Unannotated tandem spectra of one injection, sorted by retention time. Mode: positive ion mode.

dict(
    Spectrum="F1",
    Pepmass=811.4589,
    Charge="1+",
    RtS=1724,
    mz=[271.1798, 337.9048, 515.4105, 555.2430, 556.2488, 583.2075, 584.3127, 593.6901, 627.4308, 752.3658],
    intensity=[37, 32, 66, 879, 272, 999, 862, 31, 36, 33]
)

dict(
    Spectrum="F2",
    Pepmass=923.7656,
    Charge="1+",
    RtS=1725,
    mz=[319.1852, 321.2505, 625.6086, 627.5705, 639.4248, 640.4030, 641.4673, 642.4130, 667.4081, 864.3826],
    intensity=[165, 162, 25, 62, 589, 56, 999, 25, 52, 88]
)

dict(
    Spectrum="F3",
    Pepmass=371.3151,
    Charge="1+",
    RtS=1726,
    mz=[110.9318, 128.8838, 146.9666, 240.9337, 258.9936, 290.2097, 311.1333, 353.1844, 354.3577, 355.2493],
    intensity=[164, 518, 717, 216, 999, 105, 79, 93, 95, 88]
)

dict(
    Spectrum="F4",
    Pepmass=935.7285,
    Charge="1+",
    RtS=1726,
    mz=[639.5247, 640.4163, 654.4075, 656.5186, 693.3522, 817.3673, 869.4191, 877.2941, 878.9346, 919.4676],
    intensity=[390, 999, 185, 78, 110, 208, 68, 484, 67, 108]
)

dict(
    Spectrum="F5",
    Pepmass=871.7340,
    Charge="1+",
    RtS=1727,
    mz=[321.2583, 573.4533, 613.3867, 615.4081, 736.5315, 738.3979, 812.4501, 814.4505, 836.5221, 854.4963],
    intensity=[225, 46, 92, 999, 35, 43, 140, 69, 35, 56]
)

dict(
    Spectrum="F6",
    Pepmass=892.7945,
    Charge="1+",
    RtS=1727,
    mz=[511.4091, 531.5441, 577.6566, 635.4656, 713.4550, 773.6783, 833.4645, 835.7132, 857.4210, 858.5397],
    intensity=[95, 84, 71, 110, 122, 459, 999, 139, 107, 78]
)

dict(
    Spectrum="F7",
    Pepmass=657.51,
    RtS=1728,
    mz=[319.2016, 359.1677, 375.3039, 457.5244, 575.3582, 603.3701, 612.6336, 625.5613, 639.2540, 640.4258],
    intensity=[999, 109, 170, 111, 158, 164, 314, 122, 241, 154]
)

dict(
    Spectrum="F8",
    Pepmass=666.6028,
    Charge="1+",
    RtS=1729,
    mz=[462.6509, 489.4185, 546.4732, 560.2368, 581.4880, 598.7714, 606.3347, 607.4260, 648.6166, 649.3895],
    intensity=[227, 125, 112, 114, 126, 148, 999, 542, 111, 240]
)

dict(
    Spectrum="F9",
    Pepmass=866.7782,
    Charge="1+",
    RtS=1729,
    mz=[402.8622, 546.2437, 569.2760, 593.5786, 644.8079, 688.7560, 704.6194, 746.5436, 758.0074, 806.4632],
    intensity=[71, 70, 95, 76, 74, 70, 102, 114, 70, 999]
)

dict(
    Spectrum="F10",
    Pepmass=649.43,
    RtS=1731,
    mz=[227.0698, 290.1502, 393.1204, 461.2967, 475.3492, 489.4471, 491.5224, 505.2906, 581.9233, 589.3761],
    intensity=[170, 190, 753, 225, 386, 228, 558, 999, 172, 966]
)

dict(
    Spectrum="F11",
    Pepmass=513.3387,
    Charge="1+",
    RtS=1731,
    mz=[346.4176, 360.8679, 385.3750, 386.1306, 401.2821, 429.0266, 445.1920, 453.1174, 469.3633, 495.2935],
    intensity=[426, 335, 167, 186, 274, 164, 216, 158, 408, 999]
)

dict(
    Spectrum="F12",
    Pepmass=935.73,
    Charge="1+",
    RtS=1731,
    mz=[639.4296, 653.5461, 715.0045, 755.2410, 756.4035, 799.1196, 807.5126, 815.5250, 875.3640, 895.1603],
    intensity=[156, 245, 79, 128, 98, 153, 78, 311, 999, 79]
)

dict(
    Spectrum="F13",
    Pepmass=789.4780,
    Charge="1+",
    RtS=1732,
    mz=[325.2997, 353.2941, 533.2091, 551.1744, 561.3495, 563.3792, 579.1687, 720.8359, 729.6909, 771.4882],
    intensity=[33, 27, 78, 210, 61, 999, 113, 25, 37, 36]
)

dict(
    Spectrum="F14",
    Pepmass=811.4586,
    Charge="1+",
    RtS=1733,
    mz=[329.1688, 555.2333, 583.1453, 750.5026],
    intensity=[34, 577, 999, 22]
)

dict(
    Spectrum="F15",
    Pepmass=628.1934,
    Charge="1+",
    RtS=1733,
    mz=[223.0884, 370.9480, 375.2791, 444.7181, 546.2790, 581.1741, 599.4730, 609.1852, 609.8279, 610.4703],
    intensity=[279, 999, 290, 468, 276, 280, 280, 537, 289, 406]
)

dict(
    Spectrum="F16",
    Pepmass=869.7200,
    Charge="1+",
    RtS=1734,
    mz=[319.2923, 613.5037, 626.2832, 775.0613, 809.5646, 811.4709, 812.0310, 832.8098, 851.4094, 851.9197],
    intensity=[35, 142, 26, 30, 51, 999, 45, 26, 28, 29]
)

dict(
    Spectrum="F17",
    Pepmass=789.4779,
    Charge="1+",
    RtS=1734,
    mz=[325.3411, 354.3810, 551.3003, 552.2803, 563.2334, 564.4655, 579.2348, 580.1281, 600.4135, 771.9816],
    intensity=[30, 43, 83, 61, 220, 999, 63, 51, 27, 46]
)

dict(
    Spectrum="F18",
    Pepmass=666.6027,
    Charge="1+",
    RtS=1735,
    mz=[500.7169, 530.3395, 530.8763, 598.9868, 607.4756, 609.4913, 621.1573, 640.5240, 649.2396, 658.1215],
    intensity=[150, 163, 278, 557, 999, 205, 225, 152, 546, 200]
)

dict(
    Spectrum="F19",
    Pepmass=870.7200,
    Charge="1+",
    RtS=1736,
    mz=[319.2125, 366.1970, 462.7643, 574.4039, 613.5039, 614.3752, 718.8773, 802.0736, 812.3884, 834.5309],
    intensity=[342, 37, 42, 40, 999, 58, 35, 34, 346, 40]
)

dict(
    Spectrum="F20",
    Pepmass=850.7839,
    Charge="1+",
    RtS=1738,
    mz=[551.4075, 552.0795, 577.4692, 596.7898, 714.1267, 782.2991, 790.4025, 804.7751, 832.6025, 833.5264],
    intensity=[251, 91, 999, 41, 39, 62, 510, 103, 113, 70]
)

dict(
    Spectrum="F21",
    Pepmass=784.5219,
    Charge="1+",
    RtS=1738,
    mz=[285.2790, 313.2767, 511.1935, 523.5435, 539.2623, 648.4428, 666.5534, 702.5440, 724.5634, 749.1047],
    intensity=[322, 390, 409, 999, 908, 154, 143, 180, 130, 150]
)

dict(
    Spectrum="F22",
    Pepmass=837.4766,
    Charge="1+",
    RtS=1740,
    mz=[555.2169, 581.1921, 583.2546, 609.3028, 717.5546, 725.4188, 776.3940, 777.3762, 779.2373],
    intensity=[76, 377, 999, 36, 65, 20, 162, 305, 20]
)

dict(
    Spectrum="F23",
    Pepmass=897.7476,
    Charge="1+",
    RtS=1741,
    mz=[319.1236, 321.1735, 599.5726, 601.3879, 613.4889, 615.5341, 616.4920, 640.4364, 641.4874, 642.4161],
    intensity=[177, 161, 90, 45, 308, 353, 38, 65, 999, 75]
)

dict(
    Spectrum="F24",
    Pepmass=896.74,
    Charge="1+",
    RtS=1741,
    mz=[319.2550, 599.5800, 613.4186, 614.3154, 639.4459, 760.5896, 811.4247, 828.3884, 836.6436, 838.4672],
    intensity=[502, 28, 553, 39, 999, 42, 29, 34, 28, 48]
)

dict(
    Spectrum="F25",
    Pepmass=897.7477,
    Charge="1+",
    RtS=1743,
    mz=[319.2140, 321.2910, 600.6757, 613.5944, 614.4800, 615.3441, 616.4760, 641.3787, 642.4652, 643.4448],
    intensity=[349, 161, 88, 147, 348, 470, 745, 348, 999, 210]
)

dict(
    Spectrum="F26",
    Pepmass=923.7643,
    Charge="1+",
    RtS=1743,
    mz=[319.2694, 320.0918, 321.3140, 322.1224, 627.5544, 628.5988, 639.5139, 640.4111, 641.4271, 642.5356],
    intensity=[271, 89, 53, 78, 60, 72, 411, 427, 335, 999]
)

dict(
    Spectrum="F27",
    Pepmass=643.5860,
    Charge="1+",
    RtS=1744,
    mz=[484.0447, 506.7788, 561.2507, 562.4620, 574.6675, 583.3452, 597.3396, 608.5419, 625.4861, 626.3465],
    intensity=[349, 800, 343, 612, 353, 589, 324, 328, 856, 999]
)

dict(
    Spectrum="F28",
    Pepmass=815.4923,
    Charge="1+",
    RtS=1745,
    mz=[351.1395, 516.7004, 561.1350, 577.2111, 579.3701, 585.4753, 589.4630, 599.4325, 678.9329, 771.2745],
    intensity=[60, 55, 64, 209, 79, 56, 999, 60, 71, 83]
)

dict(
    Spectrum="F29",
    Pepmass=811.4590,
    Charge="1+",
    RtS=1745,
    mz=[529.2776, 555.2144, 556.3455, 583.1935, 584.3398, 629.4495, 639.3146, 686.5319, 732.7017, 793.7761],
    intensity=[47, 714, 297, 999, 959, 71, 60, 35, 72, 34]
)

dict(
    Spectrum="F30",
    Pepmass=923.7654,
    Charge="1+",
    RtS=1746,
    mz=[318.8324, 319.3422, 321.2547, 347.4152, 603.6022, 625.5814, 639.5231, 640.4882, 641.4806, 667.6117],
    intensity=[61, 133, 59, 26, 32, 40, 675, 88, 999, 26]
)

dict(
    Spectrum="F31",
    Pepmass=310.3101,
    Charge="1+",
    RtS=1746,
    mz=[113.9856, 127.9910, 142.0946, 156.0347, 170.0616, 212.2428, 226.1546, 228.2259, 240.1835, 254.2631],
    intensity=[542, 862, 999, 876, 588, 518, 603, 951, 789, 681]
)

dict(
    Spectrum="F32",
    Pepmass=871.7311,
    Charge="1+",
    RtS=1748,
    mz=[320.2210, 321.3068, 573.4299, 593.7442, 613.2389, 614.4340, 615.4672, 812.5861, 814.4330, 835.9556],
    intensity=[79, 226, 84, 35, 74, 44, 999, 89, 80, 37]
)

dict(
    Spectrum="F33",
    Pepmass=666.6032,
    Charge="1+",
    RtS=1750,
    mz=[530.6718, 546.4558, 547.4284, 598.6982, 605.8438, 606.6248, 607.3164, 610.0007, 632.5298, 648.5795],
    intensity=[232, 142, 159, 162, 284, 285, 999, 244, 186, 204]
)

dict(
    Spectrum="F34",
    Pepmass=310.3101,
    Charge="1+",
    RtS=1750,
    mz=[128.0483, 142.0673, 142.9803, 157.0902, 185.0073, 242.7993, 248.1377, 269.1667, 276.1852, 294.2675],
    intensity=[442, 362, 999, 412, 345, 426, 464, 489, 664, 779]
)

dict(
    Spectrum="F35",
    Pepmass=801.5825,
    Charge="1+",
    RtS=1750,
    mz=[319.2341, 505.4401, 517.5270, 545.3810, 613.4386, 627.5484, 642.0883, 719.6021, 741.3779, 783.4943],
    intensity=[660, 999, 181, 608, 663, 200, 217, 178, 220, 199]
)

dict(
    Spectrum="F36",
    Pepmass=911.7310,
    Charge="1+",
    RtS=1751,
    mz=[475.4822, 519.5123, 613.4984, 614.3485, 615.5754, 627.6847, 628.3781, 654.5703, 655.4614, 893.3369],
    intensity=[209, 166, 972, 999, 448, 314, 530, 889, 508, 155]
)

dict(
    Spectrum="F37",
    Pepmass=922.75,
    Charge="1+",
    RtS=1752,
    mz=[319.2966, 625.5948, 639.4678, 640.5556, 786.5933, 796.6557, 822.5645, 837.2482, 862.5930],
    intensity=[139, 47, 999, 30, 26, 53, 29, 20, 193]
)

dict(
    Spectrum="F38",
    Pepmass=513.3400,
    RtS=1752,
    mz=[250.2356, 430.3914, 431.2579, 433.1360, 457.0650, 481.5900, 494.4876, 495.0601, 495.6068, 496.1704],
    intensity=[312, 666, 332, 348, 322, 383, 445, 999, 363, 456]
)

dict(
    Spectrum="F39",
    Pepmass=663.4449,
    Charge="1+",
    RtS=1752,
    mz=[292.8758, 407.4646, 475.3077, 489.2037, 491.4494, 505.3605, 551.2737, 603.3167, 607.0933, 607.6313],
    intensity=[329, 354, 676, 291, 275, 999, 546, 506, 594, 484]
)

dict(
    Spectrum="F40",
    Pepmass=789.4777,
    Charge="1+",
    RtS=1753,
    mz=[325.1821, 533.2363, 551.0926, 561.2234, 563.4242, 579.2076, 605.6501, 720.4003, 729.4153, 771.6111],
    intensity=[38, 37, 170, 29, 999, 169, 22, 33, 85, 24]
)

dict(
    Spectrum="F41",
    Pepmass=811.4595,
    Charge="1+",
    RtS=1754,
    mz=[328.9541, 515.4717, 555.2287, 583.3314, 751.3527, 811.4705],
    intensity=[17, 16, 448, 663, 25, 999]
)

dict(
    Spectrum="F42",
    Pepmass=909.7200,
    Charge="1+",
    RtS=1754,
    mz=[605.4595, 613.3774, 625.2275, 627.5523, 639.6605, 653.3639, 789.5703, 849.1142, 849.7704, 864.7204],
    intensity=[262, 999, 219, 320, 307, 404, 211, 737, 295, 214]
)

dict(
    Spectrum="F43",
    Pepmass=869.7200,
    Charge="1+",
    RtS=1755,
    mz=[551.4809, 585.2481, 611.7161, 613.4330, 796.4968, 809.2457, 811.4052, 812.0179, 838.9822, 851.2916],
    intensity=[28, 27, 38, 249, 29, 88, 999, 29, 39, 90]
)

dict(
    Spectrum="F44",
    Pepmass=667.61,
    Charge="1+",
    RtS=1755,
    mz=[387.3107, 437.1245, 447.3505, 530.6235, 531.6299, 539.9562, 598.7364, 607.3287, 621.1081, 649.1025],
    intensity=[181, 218, 166, 315, 224, 511, 182, 999, 183, 430]
)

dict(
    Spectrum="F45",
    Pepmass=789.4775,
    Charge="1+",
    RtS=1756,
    mz=[551.0648, 551.6450, 552.1473, 563.3928, 564.4788, 579.1558, 580.3354, 690.2618, 730.5084, 772.3682],
    intensity=[92, 40, 122, 192, 999, 114, 56, 46, 46, 54]
)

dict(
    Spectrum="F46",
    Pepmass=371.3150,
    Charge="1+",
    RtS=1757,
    mz=[110.9391, 128.9501, 146.8883, 220.2019, 240.7876, 255.0465, 258.9828, 329.2659, 353.2006, 355.1400],
    intensity=[130, 517, 518, 20, 337, 54, 999, 49, 38, 22]
)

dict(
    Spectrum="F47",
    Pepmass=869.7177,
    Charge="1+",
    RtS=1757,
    mz=[319.1977, 587.3351, 598.5469, 613.4629, 614.4943, 633.1843, 734.7131, 810.1525, 812.4125, 813.6776],
    intensity=[430, 41, 33, 999, 111, 36, 33, 30, 664, 27]
)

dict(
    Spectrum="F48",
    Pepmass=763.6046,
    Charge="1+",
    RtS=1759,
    mz=[393.2601, 394.3067, 582.3563, 652.6628, 676.6257, 704.4421],
    intensity=[999, 869, 24, 30, 30, 83]
)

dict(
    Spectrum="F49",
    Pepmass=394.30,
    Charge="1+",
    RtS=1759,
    mz=[281.2026, 282.1350, 394.2976],
    intensity=[542, 134, 999]
)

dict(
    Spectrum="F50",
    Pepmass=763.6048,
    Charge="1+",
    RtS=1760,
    mz=[393.2700, 394.2885, 395.3277, 554.7463, 604.4911, 627.7239, 645.2758, 705.3549, 727.2296, 747.1788],
    intensity=[560, 999, 722, 45, 57, 50, 98, 365, 41, 82]
)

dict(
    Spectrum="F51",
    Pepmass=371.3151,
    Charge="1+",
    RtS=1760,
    mz=[110.8729, 128.9184, 129.9669, 146.8963, 147.8879, 240.8791, 241.9021, 258.9149, 260.0397, 354.2685],
    intensity=[128, 631, 125, 720, 114, 318, 166, 999, 371, 29]
)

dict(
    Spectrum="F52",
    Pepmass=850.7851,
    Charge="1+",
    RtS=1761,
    mz=[551.5050, 577.4148, 713.4719, 763.9161, 782.6212, 790.5366, 792.6339, 804.3279, 827.7446, 832.5489],
    intensity=[331, 999, 41, 46, 34, 310, 30, 38, 41, 126]
)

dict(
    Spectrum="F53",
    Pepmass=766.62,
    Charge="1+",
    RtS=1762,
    mz=[393.2206, 394.1976, 395.3490, 396.3452, 526.2508, 645.4701, 693.1386, 706.5722, 723.0236, 730.0257],
    intensity=[513, 999, 887, 615, 148, 183, 247, 708, 179, 260]
)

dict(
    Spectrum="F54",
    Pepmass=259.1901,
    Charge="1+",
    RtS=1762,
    mz=[122.9171, 128.9398, 146.9121, 190.9551, 240.8141],
    intensity=[21, 393, 999, 22, 305]
)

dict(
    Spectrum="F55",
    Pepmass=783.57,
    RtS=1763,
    mz=[393.3129, 397.3778, 413.3541, 537.3858, 557.3978, 723.4551, 725.3550, 727.8685, 739.4348, 783.5787],
    intensity=[999, 31, 297, 27, 42, 159, 38, 47, 71, 167]
)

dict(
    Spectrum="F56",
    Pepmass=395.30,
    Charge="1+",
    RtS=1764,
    mz=[258.9124, 281.1443, 282.1533, 283.0922, 326.9239, 350.8532, 353.3366, 353.9670, 367.2430, 377.2612],
    intensity=[92, 203, 884, 999, 35, 43, 30, 58, 25, 54]
)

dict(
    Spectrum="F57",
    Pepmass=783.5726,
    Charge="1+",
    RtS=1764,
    mz=[285.2240, 313.3004, 393.1954, 394.2422, 413.2006, 511.2683, 522.9290, 523.4824, 539.2289, 724.3051],
    intensity=[513, 739, 553, 999, 166, 435, 240, 689, 762, 169]
)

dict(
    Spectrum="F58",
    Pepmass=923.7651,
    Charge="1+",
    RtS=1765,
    mz=[320.2689, 638.1406, 639.5272, 640.6113, 641.6064, 718.7659, 803.7836, 855.3587, 863.4446, 905.1112],
    intensity=[200, 270, 604, 830, 176, 265, 621, 161, 999, 145]
)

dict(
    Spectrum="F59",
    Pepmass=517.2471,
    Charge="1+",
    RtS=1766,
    mz=[341.3469, 357.2857, 359.4044, 380.9016, 399.2887, 457.2868, 474.7942, 496.8340, 498.2026, 499.1541],
    intensity=[197, 204, 200, 259, 379, 678, 272, 230, 300, 999]
)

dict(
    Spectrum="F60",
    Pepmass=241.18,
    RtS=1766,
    mz=[128.9898, 135.0261, 139.1733, 144.9057, 189.1011, 195.1839, 199.0855, 200.0116, 223.1682, 223.9828],
    intensity=[999, 200, 133, 130, 92, 109, 135, 481, 459, 275]
)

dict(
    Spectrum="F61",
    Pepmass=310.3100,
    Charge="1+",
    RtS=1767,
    mz=[127.9917, 142.0587, 156.0709, 170.0446, 198.1406, 212.1308, 226.0472, 240.1608, 247.2672, 254.1566],
    intensity=[758, 717, 891, 660, 649, 603, 698, 923, 651, 999]
)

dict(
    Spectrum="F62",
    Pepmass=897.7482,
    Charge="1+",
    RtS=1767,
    mz=[319.1822, 321.2315, 599.5387, 613.3874, 614.5699, 615.4440, 640.7431, 641.4969, 813.8687, 840.7093],
    intensity=[251, 312, 93, 229, 102, 494, 129, 999, 64, 42]
)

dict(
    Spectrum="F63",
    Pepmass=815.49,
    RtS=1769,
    mz=[517.2766, 558.9520, 577.3778, 579.1964, 589.3791, 655.5526, 678.5023, 746.9156, 755.5515, 757.3274],
    intensity=[92, 66, 156, 88, 999, 57, 64, 69, 54, 51]
)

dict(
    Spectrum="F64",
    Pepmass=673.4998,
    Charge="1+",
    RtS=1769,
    mz=[319.2617, 319.9892, 375.3568, 377.2812, 385.1703, 536.9460, 604.8409, 613.3651, 655.4902, 656.4467],
    intensity=[999, 95, 840, 412, 95, 84, 86, 120, 357, 99]
)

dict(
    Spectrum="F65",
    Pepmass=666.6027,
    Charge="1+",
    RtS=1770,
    mz=[352.9860, 430.3770, 530.0049, 530.6042, 606.3215, 607.4594, 610.3824, 624.7122, 631.2588, 648.3505],
    intensity=[264, 292, 206, 569, 463, 999, 287, 250, 205, 498]
)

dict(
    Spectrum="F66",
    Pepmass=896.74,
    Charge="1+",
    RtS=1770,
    mz=[319.1633, 359.2796, 612.9620, 613.4648, 615.5990, 639.4434, 677.8093, 760.4212, 838.3184],
    intensity=[351, 24, 41, 524, 27, 999, 28, 41, 113]
)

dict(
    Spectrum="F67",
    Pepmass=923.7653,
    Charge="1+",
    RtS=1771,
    mz=[319.3072, 321.3523, 603.5300, 625.6103, 627.6695, 639.5029, 640.5411, 641.5058, 667.5422, 864.3354],
    intensity=[363, 81, 45, 43, 63, 851, 58, 999, 43, 101]
)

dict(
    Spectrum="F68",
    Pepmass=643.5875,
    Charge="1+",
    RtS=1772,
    mz=[277.1003, 345.1527, 506.8600, 542.2313, 583.3409, 597.5632, 599.5326, 606.8966, 611.4846, 626.4011],
    intensity=[290, 310, 999, 373, 642, 397, 814, 376, 321, 524]
)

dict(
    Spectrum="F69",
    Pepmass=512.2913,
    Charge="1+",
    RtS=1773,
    mz=[246.1448, 304.0359, 384.1762, 429.9265, 430.4555, 452.4151, 454.1630, 485.4771, 494.3899, 495.1805],
    intensity=[36, 40, 37, 43, 46, 68, 63, 49, 107, 999]
)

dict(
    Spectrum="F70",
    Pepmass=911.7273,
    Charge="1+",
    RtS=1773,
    mz=[613.5060, 614.4559, 615.3605, 627.5092, 628.4954, 653.5448, 654.4226, 655.5460, 843.3683, 853.7673],
    intensity=[594, 998, 313, 130, 279, 186, 999, 661, 129, 82]
)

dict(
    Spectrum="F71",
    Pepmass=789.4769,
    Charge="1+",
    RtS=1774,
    mz=[551.2365, 561.2682, 563.3727, 579.3019, 638.1046, 669.5212, 729.1970, 742.9427],
    intensity=[154, 39, 999, 115, 22, 29, 34, 23]
)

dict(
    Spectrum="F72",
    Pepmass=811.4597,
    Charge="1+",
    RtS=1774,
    mz=[328.9330, 555.2521, 583.2781, 691.5214, 750.4083],
    intensity=[51, 709, 999, 35, 24]
)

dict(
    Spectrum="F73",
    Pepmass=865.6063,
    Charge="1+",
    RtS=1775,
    mz=[393.3332, 486.4451, 495.3327, 591.2910, 728.4735, 745.2781, 759.2470, 768.4187, 804.5308, 805.5330],
    intensity=[567, 108, 697, 94, 216, 300, 90, 89, 90, 999]
)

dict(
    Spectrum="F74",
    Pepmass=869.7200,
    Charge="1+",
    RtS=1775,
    mz=[319.3113, 613.4869, 632.1244, 801.7435, 811.3901, 838.4290, 851.3218],
    intensity=[41, 149, 25, 28, 999, 36, 93]
)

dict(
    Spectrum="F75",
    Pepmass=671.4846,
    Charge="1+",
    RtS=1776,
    mz=[301.0227, 319.1448, 375.4255, 393.3948, 430.1685, 534.6970, 545.3452, 603.0372, 652.7798, 653.5089],
    intensity=[220, 845, 999, 557, 107, 165, 98, 134, 200, 343]
)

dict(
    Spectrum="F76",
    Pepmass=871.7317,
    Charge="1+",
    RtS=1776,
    mz=[321.2367, 532.9371, 573.5449, 593.3629, 594.1862, 614.4052, 615.4472, 616.5447, 734.8788, 812.3395],
    intensity=[159, 40, 34, 36, 85, 136, 999, 50, 40, 70]
)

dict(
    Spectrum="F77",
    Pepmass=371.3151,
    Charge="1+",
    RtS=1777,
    mz=[111.0038, 128.9576, 146.9041, 240.8528, 258.9836, 302.9894, 353.3054],
    intensity=[132, 614, 618, 370, 999, 22, 22]
)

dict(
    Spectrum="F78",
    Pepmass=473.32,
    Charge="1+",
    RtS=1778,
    mz=[295.1325, 361.1181, 413.2857, 417.2011, 431.2198, 455.2502],
    intensity=[23, 216, 153, 999, 187, 36]
)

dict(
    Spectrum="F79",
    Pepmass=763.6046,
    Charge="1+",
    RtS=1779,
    mz=[393.2701, 466.2948, 507.6698, 626.8384, 638.2504, 643.3141, 703.2833, 709.9734],
    intensity=[999, 29, 42, 42, 30, 23, 270, 57]
)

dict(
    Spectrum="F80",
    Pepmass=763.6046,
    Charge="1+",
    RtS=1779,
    mz=[393.2020, 394.3203, 603.2095, 643.3521, 656.0190, 658.0125, 704.2834, 705.3212, 736.4598, 746.5151],
    intensity=[999, 847, 66, 154, 55, 93, 215, 94, 52, 63]
)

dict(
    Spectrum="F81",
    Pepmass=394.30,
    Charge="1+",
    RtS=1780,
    mz=[281.1045, 282.1124, 312.1974, 325.3643, 339.2208, 353.1754, 366.2548, 376.2002],
    intensity=[999, 547, 58, 49, 24, 28, 73, 111]
)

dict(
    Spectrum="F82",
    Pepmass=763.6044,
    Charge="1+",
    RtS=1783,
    mz=[394.4158, 395.2892, 464.4013, 511.2040, 585.6354, 606.6635, 658.4734, 704.3246, 705.3312, 709.5263],
    intensity=[378, 218, 89, 112, 102, 96, 93, 96, 999, 103]
)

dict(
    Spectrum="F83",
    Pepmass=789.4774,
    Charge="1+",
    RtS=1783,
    mz=[505.4268, 541.6899, 551.3269, 552.3417, 562.4268, 563.5209, 564.4568, 659.6898, 712.8774, 729.7396],
    intensity=[77, 62, 86, 95, 67, 165, 999, 58, 64, 72]
)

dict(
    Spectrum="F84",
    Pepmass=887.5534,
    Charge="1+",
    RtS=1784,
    mz=[555.3519, 591.2485, 615.5773, 616.5210, 630.6124, 750.7526, 828.9205, 832.4740, 834.3239, 869.5262],
    intensity=[485, 877, 785, 406, 869, 999, 831, 901, 974, 440]
)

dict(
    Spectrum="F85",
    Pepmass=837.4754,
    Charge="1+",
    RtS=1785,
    mz=[555.0714, 581.2977, 583.2570, 588.3186, 700.7285, 703.0004, 776.5400, 777.5146],
    intensity=[58, 436, 999, 23, 32, 20, 76, 113]
)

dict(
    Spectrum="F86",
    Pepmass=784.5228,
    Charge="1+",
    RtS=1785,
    mz=[285.2472, 313.2754, 393.1906, 394.1872, 511.2109, 523.4052, 539.1357, 666.5718, 668.3534, 765.4163],
    intensity=[751, 511, 263, 249, 167, 999, 493, 248, 196, 269]
)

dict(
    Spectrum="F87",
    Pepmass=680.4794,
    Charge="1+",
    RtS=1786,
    mz=[551.4031, 562.1874, 564.6191, 595.2759, 597.3727, 620.4408, 621.4041, 661.6443, 662.3992, 663.2072],
    intensity=[999, 712, 766, 549, 757, 719, 641, 901, 774, 613]
)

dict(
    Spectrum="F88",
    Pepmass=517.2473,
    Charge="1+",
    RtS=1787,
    mz=[194.9826, 351.0189, 381.1364, 434.3688, 436.3137, 448.4668, 449.0535, 480.6993, 481.3596, 499.2919],
    intensity=[241, 218, 252, 999, 330, 194, 221, 218, 184, 920]
)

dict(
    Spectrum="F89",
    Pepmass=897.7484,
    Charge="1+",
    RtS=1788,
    mz=[319.2527, 320.0414, 321.2031, 613.4754, 615.5220, 641.0008, 641.5842, 642.5828, 658.6109, 838.6860],
    intensity=[114, 72, 210, 327, 344, 124, 999, 91, 51, 95]
)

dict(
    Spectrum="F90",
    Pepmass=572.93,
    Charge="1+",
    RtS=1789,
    mz=[316.8409, 317.8287, 318.8546, 436.8754, 469.5415, 490.5154, 504.9493, 530.4575, 554.3358, 555.4534],
    intensity=[266, 153, 999, 41, 50, 42, 73, 43, 73, 45]
)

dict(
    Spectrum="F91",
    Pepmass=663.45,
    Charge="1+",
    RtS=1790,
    mz=[495.3194, 551.1584, 603.2655, 604.4872, 606.6150, 607.2594, 645.2631],
    intensity=[122, 445, 47, 21, 42, 999, 33]
)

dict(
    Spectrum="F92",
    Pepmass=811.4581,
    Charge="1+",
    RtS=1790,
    mz=[319.1490, 555.2031, 556.1897, 567.2418, 583.2465, 584.2727, 748.8948, 752.5272, 753.6246, 794.7441],
    intensity=[55, 889, 750, 82, 886, 999, 82, 77, 124, 52]
)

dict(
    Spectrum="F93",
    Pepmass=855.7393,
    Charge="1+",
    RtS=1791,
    mz=[557.1134, 573.3315, 577.5468, 599.5891, 600.5732, 719.2697, 738.2706, 788.5866, 798.5204, 838.9710],
    intensity=[78, 111, 396, 999, 269, 95, 111, 93, 166, 85]
)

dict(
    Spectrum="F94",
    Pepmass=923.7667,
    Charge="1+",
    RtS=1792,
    mz=[319.3246, 355.1562, 627.3777, 639.6297, 640.4579, 641.5312, 642.4324, 668.5500, 788.2915, 864.5617],
    intensity=[344, 48, 187, 365, 59, 999, 84, 40, 61, 135]
)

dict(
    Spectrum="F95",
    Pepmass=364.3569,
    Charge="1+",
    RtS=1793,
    mz=[135.0862, 196.0463, 210.0945, 224.1053, 238.2176, 247.2230, 265.1819, 266.3108, 282.2393, 308.2357],
    intensity=[123, 168, 195, 195, 83, 349, 224, 113, 999, 133]
)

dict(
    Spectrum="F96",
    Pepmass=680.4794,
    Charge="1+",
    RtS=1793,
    mz=[379.2306, 409.1481, 477.3101, 612.8748, 620.4724, 621.2453, 634.7407, 662.5668, 663.4552, 664.3102],
    intensity=[255, 286, 231, 475, 384, 621, 309, 256, 467, 999]
)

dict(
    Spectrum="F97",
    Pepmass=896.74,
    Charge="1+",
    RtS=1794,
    mz=[319.2399, 613.4472, 639.4860, 653.7537, 783.3492, 811.5851, 822.7126, 838.4894, 839.0312, 877.6892],
    intensity=[769, 822, 999, 51, 54, 85, 60, 347, 50, 66]
)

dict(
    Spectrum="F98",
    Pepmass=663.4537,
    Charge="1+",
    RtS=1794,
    mz=[496.2913, 551.2270, 552.2164, 552.8038, 582.4405, 603.3910, 605.3393, 607.2430, 608.2185, 646.5523],
    intensity=[39, 244, 397, 26, 29, 42, 85, 614, 999, 62]
)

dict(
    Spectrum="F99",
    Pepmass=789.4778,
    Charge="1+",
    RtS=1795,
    mz=[393.2329, 511.7368, 551.1224, 563.3722, 579.3018, 652.7222, 729.4006, 731.1366, 753.3413, 771.4197],
    intensity=[36, 33, 188, 999, 145, 36, 35, 42, 66, 34]
)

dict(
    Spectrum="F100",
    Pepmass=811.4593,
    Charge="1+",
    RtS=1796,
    mz=[555.2227, 583.3398, 751.3726],
    intensity=[571, 999, 29]
)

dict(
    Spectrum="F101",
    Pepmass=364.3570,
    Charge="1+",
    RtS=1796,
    mz=[149.0891, 182.1980, 196.0800, 210.1238, 247.2086, 265.2654, 280.1832, 282.2472, 283.2705, 294.1981],
    intensity=[145, 171, 172, 169, 322, 180, 140, 999, 424, 172]
)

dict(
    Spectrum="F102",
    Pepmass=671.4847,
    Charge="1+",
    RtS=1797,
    mz=[279.1514, 301.0493, 319.2691, 346.3853, 375.2402, 379.3369, 393.2973, 467.1552, 554.7811, 569.0657],
    intensity=[62, 68, 395, 58, 999, 45, 53, 50, 70, 42]
)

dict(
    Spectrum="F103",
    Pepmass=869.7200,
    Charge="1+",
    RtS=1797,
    mz=[319.1437, 573.3405, 595.6205, 611.0959, 613.5358, 637.2156, 651.5620, 674.7397, 811.3876, 836.4935],
    intensity=[78, 46, 60, 54, 258, 47, 49, 51, 999, 75]
)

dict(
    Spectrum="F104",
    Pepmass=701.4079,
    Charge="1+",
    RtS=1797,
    mz=[296.8415, 431.2448, 462.1871, 475.4669, 545.6016, 564.3302, 641.6387, 669.4166, 673.1062, 683.2826],
    intensity=[229, 180, 183, 190, 178, 216, 375, 357, 249, 999]
)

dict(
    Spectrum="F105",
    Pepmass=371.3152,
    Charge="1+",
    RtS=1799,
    mz=[110.9154, 128.8943, 146.9466, 234.9681, 240.7329, 254.8753, 258.9656, 290.2244, 330.0537, 353.2024],
    intensity=[129, 540, 433, 29, 317, 24, 999, 35, 27, 42]
)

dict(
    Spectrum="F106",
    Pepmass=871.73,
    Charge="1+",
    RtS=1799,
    mz=[319.1058, 592.4551, 593.3322, 613.5153, 614.4916, 615.5561, 811.3260, 812.2078, 813.2149, 819.4568],
    intensity=[191, 169, 999, 186, 235, 401, 707, 107, 218, 161]
)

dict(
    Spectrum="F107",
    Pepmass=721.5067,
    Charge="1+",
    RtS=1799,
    mz=[310.9508, 391.2991, 447.2972, 515.1977, 609.5057, 639.3052, 644.1035, 661.4903, 663.4554, 703.5689],
    intensity=[72, 69, 67, 79, 65, 88, 105, 999, 100, 67]
)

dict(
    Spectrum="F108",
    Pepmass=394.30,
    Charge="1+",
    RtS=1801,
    mz=[198.0512, 281.0725, 282.1803, 312.2362, 322.2486, 348.2074, 351.2635, 365.2007, 367.3126, 376.3829],
    intensity=[62, 999, 971, 38, 99, 54, 110, 113, 113, 184]
)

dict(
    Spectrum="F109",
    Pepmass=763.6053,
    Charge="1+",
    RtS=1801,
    mz=[393.2985, 626.7767, 643.4584, 647.3658, 694.7220, 703.4581, 704.5424, 716.6967, 728.1094, 745.3636],
    intensity=[999, 98, 287, 116, 90, 939, 176, 91, 99, 90]
)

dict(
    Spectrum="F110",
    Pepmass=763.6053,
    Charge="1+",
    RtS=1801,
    mz=[393.4096, 394.2975, 436.2468, 611.7343, 638.9468, 656.0237, 704.4569, 705.5859, 719.2380, 757.0536],
    intensity=[523, 999, 278, 291, 347, 679, 676, 277, 367, 865]
)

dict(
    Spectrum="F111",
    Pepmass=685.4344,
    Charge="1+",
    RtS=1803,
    mz=[375.3092, 389.1881, 455.3092, 476.4027, 513.2650, 550.6630, 577.4959, 618.7917, 627.3582, 652.1229],
    intensity=[788, 350, 353, 417, 431, 615, 949, 999, 798, 602]
)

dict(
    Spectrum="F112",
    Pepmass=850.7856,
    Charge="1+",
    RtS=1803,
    mz=[281.1422, 355.1383, 438.9319, 502.2489, 551.6162, 577.3879, 630.3581, 714.5143, 789.6829, 790.5524],
    intensity=[117, 133, 110, 116, 639, 999, 128, 94, 123, 549]
)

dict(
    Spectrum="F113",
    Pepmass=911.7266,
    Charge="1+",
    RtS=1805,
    mz=[524.9100, 613.5472, 614.4089, 615.4470, 626.4442, 653.6156, 654.6421, 655.7330, 743.4919, 851.5411],
    intensity=[138, 485, 999, 302, 444, 402, 692, 217, 164, 192]
)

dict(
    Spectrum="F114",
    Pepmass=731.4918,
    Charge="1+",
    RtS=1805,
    mz=[461.2982, 531.4646, 532.5310, 620.2592, 663.2944, 671.3689, 685.5031, 703.4584, 712.6273, 713.1430],
    intensity=[278, 215, 262, 179, 999, 406, 480, 176, 330, 356]
)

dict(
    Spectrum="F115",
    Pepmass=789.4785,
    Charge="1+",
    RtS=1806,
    mz=[491.3247, 520.4876, 533.3510, 548.5743, 552.0087, 563.4902, 564.4716, 653.0245, 684.4798, 735.5165],
    intensity=[111, 112, 200, 68, 263, 137, 999, 125, 113, 69]
)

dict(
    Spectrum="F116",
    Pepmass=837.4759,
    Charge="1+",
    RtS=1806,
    mz=[329.1310, 541.4582, 555.3664, 581.1929, 583.2200, 717.3274, 776.6390, 777.4679, 819.2061, 837.4701],
    intensity=[39, 26, 50, 515, 999, 54, 39, 183, 23, 222]
)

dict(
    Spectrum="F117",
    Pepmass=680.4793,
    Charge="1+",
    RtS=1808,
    mz=[424.2747, 440.3268, 505.6095, 541.4462, 598.5289, 620.3327, 637.0266, 661.5081, 663.2394, 680.4781],
    intensity=[49, 42, 75, 65, 66, 122, 95, 150, 999, 86]
)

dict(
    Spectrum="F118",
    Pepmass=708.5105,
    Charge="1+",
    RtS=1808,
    mz=[607.2728, 640.6153, 648.4332, 649.5736, 663.2554, 690.9266],
    intensity=[165, 27, 94, 29, 999, 25]
)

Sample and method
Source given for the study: sea water
MS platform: TSQ Vantage (Thermo Scientific)
Sample: material: surface seawater; method: reverse phase LC, TSQ Vantage SRM, ESI; setting: coastal bay, surface water
Project: MetaboLights MTBLS293 - GNPS Metabolites from surface seawater collected in Narragansett Bay
Tags: sea water
